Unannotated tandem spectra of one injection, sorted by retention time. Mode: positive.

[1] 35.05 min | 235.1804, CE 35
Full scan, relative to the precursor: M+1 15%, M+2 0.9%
MAJOR (>40%): 86.063
MODERATE (10-40%): 166.059
MINOR (<10%): 87.102, 151.055, 167.173

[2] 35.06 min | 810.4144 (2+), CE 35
MAJOR (>40%): 680.467, 736.317, 737.069
MODERATE (10-40%): 666.334, 679.803, 723.055, 788.538, 801.879, 802.493, 1164.463, 1165.422, 1222.501
MINOR (<10%): 722.348, 728.083, 787.809, 793.551, 994.410, 995.471, 1065.426, 1066.479, 1166.551, 1221.417

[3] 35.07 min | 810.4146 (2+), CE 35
MAJOR (>40%): 680.031, 736.633
MODERATE (10-40%): 722.635, 737.454, 788.103, 801.764, 1164.455, 1165.583
MINOR (<10%): 665.853, 666.544, 680.931, 723.585, 727.732, 738.057, 789.102, 793.570, 994.383, 1065.388, 1066.423, 1166.546, 1221.563, 1222.537

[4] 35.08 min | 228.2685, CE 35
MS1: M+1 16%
MAJOR (>40%): 209.164, 211.175
MODERATE (10-40%): 175.087, 191.167, 193.090, 210.192
MINOR (<10%): 70.981, 74.969, 77.079, 85.111, 95.062, 109.149, 129.070, 135.056, 143.051, 163.139, 169.135, 173.128, 181.065, 185.117, 199.201, 218.750

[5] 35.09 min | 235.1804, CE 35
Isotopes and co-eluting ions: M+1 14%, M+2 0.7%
MAJOR (>40%): 86.080
MODERATE (10-40%): 166.084
MINOR (<10%): 87.118, 151.071, 167.167

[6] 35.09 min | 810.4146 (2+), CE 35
MAJOR (>40%): 680.173, 736.991, 802.094
MODERATE (10-40%): 666.333, 681.016, 722.729, 736.313, 788.216, 1065.475, 1164.462, 1165.526
MINOR (<10%): 723.652, 737.930, 789.001, 793.443, 803.097, 994.421, 995.351, 1066.452, 1166.462, 1221.450, 1222.502

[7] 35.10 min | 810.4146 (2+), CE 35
MAJOR (>40%): 680.063, 736.619
MODERATE (10-40%): 666.084, 722.645, 737.592, 788.017, 801.777, 1164.463, 1165.542
MINOR (<10%): 456.273, 666.954, 681.137, 728.189, 788.912, 793.146, 793.982, 994.486, 1065.446, 1066.389, 1166.516, 1221.470, 1222.505

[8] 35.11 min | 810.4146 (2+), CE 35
MAJOR (>40%): 736.639
MODERATE (10-40%): 666.052, 679.838, 680.513, 737.641, 788.047, 801.891, 1164.515, 1165.503
MINOR (<10%): 308.138, 667.070, 681.633, 722.355, 723.120, 789.062, 793.549, 994.469, 1065.448, 1066.353, 1166.605, 1221.560, 1222.573

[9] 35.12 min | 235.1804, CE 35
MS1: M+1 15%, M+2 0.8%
MAJOR (>40%): 86.044
MODERATE (10-40%): 166.064
MINOR (<10%): 151.043, 167.148

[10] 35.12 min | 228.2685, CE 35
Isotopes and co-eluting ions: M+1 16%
MAJOR (>40%): 193.147, 228.266
MODERATE (10-40%): 85.094, 175.207, 210.085, 211.175
MINOR (<10%): 97.111, 110.145, 111.060, 116.132, 122.043, 146.075, 151.184, 154.997, 174.168, 182.144, 186.183, 186.986, 206.989, 215.987, 218.274, 219.038

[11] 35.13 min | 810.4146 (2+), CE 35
MAJOR (>40%): 680.024, 736.567
MODERATE (10-40%): 666.074, 681.015, 722.661, 737.567, 801.798, 1164.409, 1165.524
MINOR (<10%): 308.212, 667.027, 727.968, 787.811, 788.536, 793.545, 802.585, 994.501, 1065.465, 1066.463, 1166.557, 1221.529, 1222.555

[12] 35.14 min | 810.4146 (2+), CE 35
MAJOR (>40%): 736.558
MODERATE (10-40%): 679.839, 680.490, 737.520, 788.596, 801.798, 1164.466, 1165.452
MINOR (<10%): 666.065, 667.010, 681.544, 722.379, 723.078, 727.854, 787.868, 793.265, 802.541, 1065.503, 1066.441, 1166.478, 1221.493, 1222.565

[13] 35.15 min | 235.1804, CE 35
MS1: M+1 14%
MAJOR (>40%): 86.061
MODERATE (10-40%): 166.080
MINOR (<10%): 87.052, 151.065, 167.152

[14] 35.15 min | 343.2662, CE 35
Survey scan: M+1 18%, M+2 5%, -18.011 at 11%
MAJOR (>40%): 325.164
MINOR (<10%): 247.282, 307.200

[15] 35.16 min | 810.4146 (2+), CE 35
MAJOR (>40%): 736.562
MODERATE (10-40%): 666.062, 679.852, 680.545, 722.582, 737.525, 788.001, 801.863, 1164.433, 1165.532
MINOR (<10%): 666.929, 723.443, 727.689, 789.083, 792.907, 793.648, 994.438, 1065.413, 1066.448, 1166.569, 1221.476, 1222.491

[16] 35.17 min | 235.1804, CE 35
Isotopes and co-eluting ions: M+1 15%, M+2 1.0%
MAJOR (>40%): 86.065
MODERATE (10-40%): 166.046
MINOR (<10%): 151.087, 167.170

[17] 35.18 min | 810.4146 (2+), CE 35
MAJOR (>40%): 736.599
MODERATE (10-40%): 666.129, 679.822, 680.587, 722.603, 737.583, 788.018, 802.017, 1164.474, 1165.494
MINOR (<10%): 666.999, 723.553, 728.198, 735.967, 788.978, 793.204, 994.402, 1065.395, 1066.384, 1166.499, 1221.517, 1222.477

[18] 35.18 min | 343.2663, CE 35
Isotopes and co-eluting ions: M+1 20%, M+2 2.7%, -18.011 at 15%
MAJOR (>40%): 325.194
MINOR (<10%): 247.259, 307.196

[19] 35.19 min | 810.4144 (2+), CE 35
MAJOR (>40%): 680.054, 736.576
MODERATE (10-40%): 681.013, 722.666, 737.542, 788.096, 801.819, 1164.546, 1165.514
MINOR (<10%): 308.268, 665.786, 666.533, 723.558, 789.096, 793.066, 794.059, 994.396, 1065.406, 1066.507, 1166.528, 1221.537, 1222.512

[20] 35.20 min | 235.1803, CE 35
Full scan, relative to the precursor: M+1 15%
MAJOR (>40%): 86.069
MODERATE (10-40%): 166.117
MINOR (<10%): 87.017, 151.099, 167.144

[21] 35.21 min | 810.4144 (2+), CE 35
MAJOR (>40%): 736.574
MODERATE (10-40%): 679.864, 680.529, 722.599, 737.542, 788.098, 801.794, 1164.447, 1165.501
MINOR (<10%): 665.873, 666.495, 681.448, 789.135, 793.205, 794.070, 802.491, 994.372, 995.439, 1065.430, 1066.494, 1221.577, 1222.568

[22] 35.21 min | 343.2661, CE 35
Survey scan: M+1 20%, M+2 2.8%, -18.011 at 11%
MAJOR (>40%): 325.256
MODERATE (10-40%): 324.650
MINOR (<10%): 240.271, 247.221, 268.325, 307.251

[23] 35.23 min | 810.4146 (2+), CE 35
MAJOR (>40%): 680.087, 736.601
MODERATE (10-40%): 666.120, 722.624, 737.627, 788.279, 801.791, 1164.465, 1165.483
MINOR (<10%): 308.187, 681.037, 723.616, 728.100, 792.824, 793.456, 794.118, 994.263, 1065.407, 1066.506, 1166.456, 1221.522, 1222.552

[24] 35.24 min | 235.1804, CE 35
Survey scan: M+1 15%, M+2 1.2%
MAJOR (>40%): 86.016
MODERATE (10-40%): 166.067
MINOR (<10%): 151.138, 167.130

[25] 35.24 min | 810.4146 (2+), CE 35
MAJOR (>40%): 680.047, 736.340, 737.010, 801.761
MODERATE (10-40%): 666.036, 681.103, 722.644, 737.931, 788.113, 793.466, 802.512, 1065.421, 1164.459, 1165.526, 1221.508, 1222.588
MINOR (<10%): 308.253, 728.059, 789.110, 994.352, 1066.400, 1166.452

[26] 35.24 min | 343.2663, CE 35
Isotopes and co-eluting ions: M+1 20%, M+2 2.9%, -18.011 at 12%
MAJOR (>40%): 325.137
MINOR (<10%): 247.135, 268.314, 307.224

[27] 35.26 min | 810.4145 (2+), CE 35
MAJOR (>40%): 680.057, 736.632
MODERATE (10-40%): 681.097, 722.642, 737.586, 788.053, 801.771, 1164.490
MINOR (<10%): 665.774, 666.566, 723.633, 727.828, 788.960, 793.586, 802.540, 994.377, 1065.449, 1066.499, 1165.465, 1166.552, 1221.472, 1222.593

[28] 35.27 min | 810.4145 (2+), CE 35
MAJOR (>40%): 680.066, 736.621
MODERATE (10-40%): 722.661, 737.590, 801.919, 1164.448, 1165.493
MINOR (<10%): 456.158, 665.799, 666.576, 681.046, 728.201, 787.822, 788.695, 793.149, 794.067, 994.410, 1065.397, 1066.454, 1166.457, 1221.515, 1222.531

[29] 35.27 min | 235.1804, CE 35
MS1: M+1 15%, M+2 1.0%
MAJOR (>40%): 86.055
MODERATE (10-40%): 166.150
MINOR (<10%): 87.104, 151.104, 167.163

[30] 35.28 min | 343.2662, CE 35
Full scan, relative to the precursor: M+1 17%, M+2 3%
MAJOR (>40%): 325.218
MINOR (<10%): 247.239, 307.157, 323.705

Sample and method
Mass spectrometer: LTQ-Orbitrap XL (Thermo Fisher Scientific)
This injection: a blank or control run
Project: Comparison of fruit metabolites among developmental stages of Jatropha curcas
